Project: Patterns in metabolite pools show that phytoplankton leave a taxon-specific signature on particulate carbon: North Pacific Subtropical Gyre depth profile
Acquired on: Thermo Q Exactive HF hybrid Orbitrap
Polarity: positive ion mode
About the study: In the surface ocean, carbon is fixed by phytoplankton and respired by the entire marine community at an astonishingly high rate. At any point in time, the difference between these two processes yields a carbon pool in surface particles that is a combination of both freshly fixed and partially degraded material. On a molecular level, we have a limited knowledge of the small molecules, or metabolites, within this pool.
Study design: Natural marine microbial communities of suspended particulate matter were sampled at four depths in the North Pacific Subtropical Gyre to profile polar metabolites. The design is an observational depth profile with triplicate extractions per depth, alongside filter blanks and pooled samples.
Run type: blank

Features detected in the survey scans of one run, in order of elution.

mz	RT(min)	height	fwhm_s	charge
296.207	3.02	9.8e4	4	-
171.102	3.02	9.2e4	6	-
176.103	3.02	7.7e4	123	-
143.101	3.02	6.5e4	159	-
145.122	3.02	5.6e4	5	-
172.133	3.02	4.6e4	3	-
133.097	3.02	4.6e5	164	-
130.134	3.02	1.6e5	180	-
175.072	3.02	9.3e4	140	-
243.183	3.03	1.3e5	8	-
181.163	3.04	6.9e4	5	-
135.102	3.04	5.2e4	35	-
159.102	3.06	7.0e4	2	-
232.120	3.06	6.7e4	3	-
171.102	3.09	7.1e4	5	-
127.039	3.10	5.3e5	1	-
195.088	3.10	4.0e5	295	-
110.061	3.10	2.7e5	1	-
200.038	3.10	1.7e5	1	-
126.055	3.10	1.6e5	1	-
138.055	3.10	7.0e4	14	-
214.064	3.10	6.3e4	8	-
132.102	3.10	5.4e4	2	-
122.060	3.10	5.4e4	46	-
213.149	3.10	4.9e4	87	-
211.062	3.10	4.6e4	14	-
214.115	3.16	7.1e4	16	-
142.996	3.17	4.6e4	23	-
249.134	3.20	4.8e5	1	-
259.148	3.20	4.6e5	1	-
127.039	3.20	4.4e5	1	-
128.082	3.20	3.3e5	203	-
216.096	3.20	1.8e5	44	-
126.055	3.20	1.6e5	1	-
273.127	3.20	1.1e5	2	-
144.066	3.20	1.1e5	3	-
171.102	3.20	9.6e4	5	-
175.097	3.20	9.0e4	2	-
159.102	3.20	8.3e4	1	-
129.055	3.20	8.1e4	2	-
140.071	3.20	6.3e4	13	-
245.096	3.20	6.1e4	3	-
173.081	3.20	5.9e4	28	-
158.081	3.20	5.1e4	22	-
196.155	3.20	4.8e4	7	-
185.081	3.20	4.6e4	9	-
221.170	3.21	8.4e4	7	-
214.064	3.21	5.9e4	16	-
214.117	3.21	5.5e4	2	-
141.047	3.22	4.4e5	1	-
136.062	3.22	4.3e5	1	-
249.134	3.22	2.5e5	1	-
144.113	3.22	4.2e5	182	-
99.014	3.22	4.7e4	19	-
120.056	3.23	5.9e4	18	-
172.072	3.24	8.0e4	175	-
201.135	3.24	4.6e4	34	-
284.140	3.25	6.6e4	5	-
320.171	3.27	5.2e4	3	-
136.062	3.29	3.5e5	1	-
185.140	3.29	9.8e4	164	-
214.115	3.29	7.5e4	11	-
130.123	3.29	5.1e4	4	-
113.108	3.29	5.5e5	185	-
171.124	3.30	7.4e4	158	-
210.113	3.31	3.6e5	5	1
249.134	3.31	2.4e5	1	-
129.128	3.31	1.4e5	7	-
175.097	3.31	5.8e4	12	-
193.110	3.31	2.0e5	4	-
225.991	3.31	4.6e4	68	-
183.088	3.33	5.2e4	177	-
382.150	3.33	4.6e4	6	-
313.129	3.34	2.0e5	8	-
269.211	3.34	4.6e4	104	-
141.047	3.34	4.6e5	1	-
136.062	3.34	3.7e5	1	-
249.134	3.34	2.4e5	1	-
348.166	3.34	1.3e5	6	-
230.065	3.34	6.9e4	32	-
138.086	3.34	6.4e4	3	-
255.087	3.35	7.4e4	6	-
102.075	3.36	1.5e5	202	-
154.098	3.38	1.7e5	186	-
180.102	3.38	1.1e5	1	-
182.093	3.38	7.0e4	173	-
171.102	3.38	6.6e4	2	-
171.102	3.40	5.8e4	9	-
142.123	3.44	9.9e4	10	-
111.081	3.44	5.1e4	5	-
163.039	3.45	3.5e5	6	-
181.050	3.45	5.8e4	6	-
99.014	3.46	4.8e4	39	-
167.129	3.47	3.7e5	170	1
214.115	3.47	5.1e4	2	-
139.098	3.48	3.9e5	198	-
163.098	3.48	9.6e4	191	-
206.140	3.48	6.3e4	55	-
132.113	3.48	7.4e4	160	-
418.553	3.48	6.5e4	6	-
122.072	3.49	4.1e5	214	-
178.109	3.49	5.2e4	93	-
99.092	3.50	4.6e5	201	-
211.119	3.51	7.6e4	179	-
138.103	3.51	2.8e5	185	-
154.134	3.51	9.4e4	143	-
125.108	3.51	4.8e4	101	-
181.109	3.52	1.6e5	190	-
141.085	3.52	7.1e4	198	-
214.115	3.52	5.1e4	15	-
112.095	3.53	1.1e5	190	-
243.123	3.53	7.9e4	24	-
366.213	3.53	5.5e4	5	-
306.155	3.56	5.4e4	16	-
180.125	3.56	4.6e4	84	-
112.087	3.56	3.1e5	210	-
142.134	3.56	5.9e4	167	-
148.087	3.56	5.0e4	62	-
130.098	3.57	2.9e5	203	-
152.118	3.57	1.9e5	165	-
153.114	3.57	1.0e5	133	-
227.128	3.57	4.6e4	8	-
141.047	3.57	2.7e5	3	-
136.062	3.57	2.5e5	2	-
141.077	3.57	6.4e4	192	-
251.186	3.59	1.7e5	9	-
125.091	3.59	1.0e5	200	-
296.244	3.59	6.3e4	8	-
249.134	3.59	5.9e4	5	-
111.081	3.59	4.8e4	3	-
163.039	3.60	1.9e5	4	-
136.087	3.61	1.2e5	191	-
273.167	3.61	1.0e5	8	-
165.114	3.61	2.9e5	180	-
432.281	3.61	2.4e5	4	1
271.118	3.61	2.2e5	14	-
140.118	3.61	1.3e5	182	-
141.114	3.61	1.1e5	200	-
415.254	3.61	7.9e4	3	-
460.312	3.61	6.8e4	4	-
127.106	3.62	1.6e5	200	-
196.061	3.63	6.5e4	4	-
111.081	3.65	5.1e4	8	-
136.062	3.68	2.8e5	5	-
113.060	3.68	2.5e5	5	-
264.181	3.68	8.8e4	4	-
241.105	3.68	6.5e4	3	-
219.123	3.68	6.4e4	3	-
175.097	3.68	5.7e4	7	-
159.102	3.68	4.7e4	2	-
391.160	3.69	5.3e4	15	-
171.102	3.70	6.1e4	7	-
446.260	3.71	6.2e4	3	-
399.223	3.71	4.0e5	3	1
444.281	3.71	3.5e5	3	1
421.205	3.71	2.3e5	3	1
111.021	3.72	3.0e5	36	-
136.062	3.73	3.9e5	1	-
141.047	3.73	3.8e5	1	-
249.134	3.73	7.5e4	2	-
239.089	3.74	2.9e5	3	1
173.081	3.74	1.1e5	5	-
326.181	3.74	1.1e5	3	-
196.068	3.74	4.7e4	2	-
217.107	3.74	5.3e5	4	1
375.163	3.74	4.6e5	3	1
335.170	3.74	4.3e5	3	1
262.165	3.74	1.8e5	4	-
234.134	3.74	1.3e5	3	-
353.181	3.74	6.9e4	3	-
354.213	3.74	6.5e4	3	-
309.155	3.74	5.6e4	3	-
331.137	3.74	4.7e4	2	-
476.271	3.76	8.0e4	6	-
217.107	3.78	4.3e5	2	-
213.112	3.79	7.6e4	8	-
214.115	3.80	5.7e4	27	-
366.213	3.82	2.1e5	5	1
321.155	3.82	8.8e4	4	-
343.137	3.82	1.5e5	4	-
216.096	3.82	1.2e5	31	-
458.260	3.82	7.3e4	4	-
111.081	3.82	5.0e4	2	-
338.181	3.83	1.7e5	5	-
430.229	3.83	1.2e5	3	-
435.185	3.83	4.7e4	5	-
136.062	3.83	4.7e5	3	-
217.107	3.83	2.1e5	2	-
158.118	3.83	6.9e4	5	-
370.208	3.85	4.7e5	3	1
398.239	3.85	3.2e5	3	1
335.170	3.85	2.6e5	3	1
375.163	3.85	2.2e5	3	1
141.047	3.86	3.6e5	4	-
217.107	3.86	1.3e5	2	-
188.128	3.88	7.0e4	5	-
338.218	3.88	5.1e4	3	-
310.186	3.89	8.4e4	3	-
98.985	3.89	1.1e5	493	-
151.098	3.89	7.7e4	66	-
